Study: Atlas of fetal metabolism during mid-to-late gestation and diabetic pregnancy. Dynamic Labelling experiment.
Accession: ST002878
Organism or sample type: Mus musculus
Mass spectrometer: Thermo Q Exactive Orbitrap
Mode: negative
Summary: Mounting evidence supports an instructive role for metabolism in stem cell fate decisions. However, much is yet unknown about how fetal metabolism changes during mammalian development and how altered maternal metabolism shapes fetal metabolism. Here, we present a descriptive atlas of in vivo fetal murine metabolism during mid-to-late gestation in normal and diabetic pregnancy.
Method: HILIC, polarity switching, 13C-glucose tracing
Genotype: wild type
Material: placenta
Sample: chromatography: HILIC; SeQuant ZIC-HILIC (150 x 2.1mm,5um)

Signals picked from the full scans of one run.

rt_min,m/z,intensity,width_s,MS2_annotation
1.64,485.2808,1.1e7,13,
1.64,327.2318,2.4e6,10,
1.64,311.1678,1.2e6,13,
1.64,325.1832,9.8e5,13,
1.64,265.1469,7.4e5,13,
1.64,297.1520,4.4e5,13,
1.64,339.1986,4.1e5,15,
1.64,329.2472,3.5e5,10,
1.64,331.2631,2.5e5,12,
1.69,227.2005,5.2e8,9,
1.69,255.2321,3.7e7,12,
1.69,283.2633,1.2e7,12,
1.69,303.2320,6.1e6,12,
1.69,281.2477,5.5e6,12,
1.69,279.2320,5.3e6,12,
1.69,447.1327,2.5e6,12,
1.69,253.2163,1.6e6,12,
1.69,241.2163,1.5e6,12,
1.69,269.2480,8.1e5,12,
1.69,885.5466,5.1e5,12,
1.69,277.2162,3.9e5,12,
1.69,271.2269,3.9e5,12,
1.69,305.2476,3.7e5,12,
1.69,269.2111,3.5e5,12,
1.69,297.2425,3.1e5,12,
1.69,297.2789,2.5e5,12,
1.75,199.1691,4.0e6,12,
1.75,227.1911,2.2e6,9,
1.75,185.1534,1.5e6,9,
1.75,213.1849,1.3e6,12,
1.75,842.5526,9.3e5,13,
1.75,248.0790,5.2e5,12,
1.75,241.1802,3.6e5,9,
1.75,866.5528,3.0e5,12,
1.75,291.1239,2.4e5,12,
1.80,280.2637,3.1e7,13,
1.80,278.2481,3.8e6,13,
1.80,619.2867,2.0e6,9,LPI 20:4; C29H49O12P [M-H]-
1.80,254.2480,1.9e6,9,
1.80,171.1377,1.8e6,13,
1.80,763.5583,1.1e6,13,
1.80,818.5530,5.3e5,13,
1.80,524.2975,4.7e5,9,
1.80,205.1586,4.5e5,16,
1.80,761.5429,3.8e5,13,
1.80,820.5676,3.2e5,16,
1.80,544.2663,3.1e5,9,
1.80,213.1486,2.2e5,19,
1.80,868.5671,2.2e5,13,
1.85,157.1220,3.0e6,13,
1.85,480.3079,1.6e6,16,
1.85,599.3182,9.7e5,9,LPI 18:0; C27H53O12P [M-H]-
1.85,135.0437,6.2e5,29,
1.85,155.1063,2.7e5,13,
1.90,556.3235,1.1e7,9,
1.90,584.3549,6.3e6,13,
1.90,409.2347,4.5e6,9,
1.90,199.0058,3.4e6,13,
1.90,143.1063,3.0e6,13,
1.90,437.2660,1.9e6,13,
1.90,580.3236,1.8e6,9,
1.90,582.3394,1.8e6,13,
1.90,435.2503,1.3e6,13,
1.90,452.2768,1.1e6,13,
1.90,436.2818,1.1e6,10,
1.90,328.2483,9.1e5,13,
1.90,433.2345,6.6e5,13,
1.90,202.0531,5.2e5,9,
1.90,457.2343,4.3e5,13,
1.90,343.1900,3.5e5,13,
1.90,200.1280,2.3e5,19,
1.96,242.1752,2.0e6,9,
1.96,129.0906,1.3e6,10,
1.96,361.2009,1.2e6,9,
1.96,345.2058,4.8e5,13,
1.96,148.9511,3.7e5,13,
1.96,225.1849,3.7e5,13,
1.96,171.1013,3.7e5,13,
1.96,170.1172,2.8e5,16,
2.01,129.0543,2.7e6,13,
2.01,115.0750,1.6e6,13,
2.01,202.1073,4.8e5,13,
2.01,215.0914,2.5e5,16,
2.01,157.0856,2.4e5,13,
2.01,271.1907,2.2e5,13,
2.01,257.1749,2.2e5,19,
2.06,186.1123,1.4e6,13,
2.06,201.1233,1.1e6,10,
2.06,190.0531,1.0e6,13,
2.06,209.9889,3.3e5,13,
2.12,231.1339,3.7e5,19,
2.12,178.0496,3.6e5,29,
2.12,172.9566,3.5e5,87,
2.12,154.9460,2.8e5,87,
2.23,172.9900,5.8e6,13,
2.28,148.9995,4.1e5,13,
2.33,121.0281,6.1e6,10,
2.39,134.0458,2.8e5,26,
2.44,117.0543,2.3e5,45,
2.49,188.9851,2.1e6,13,
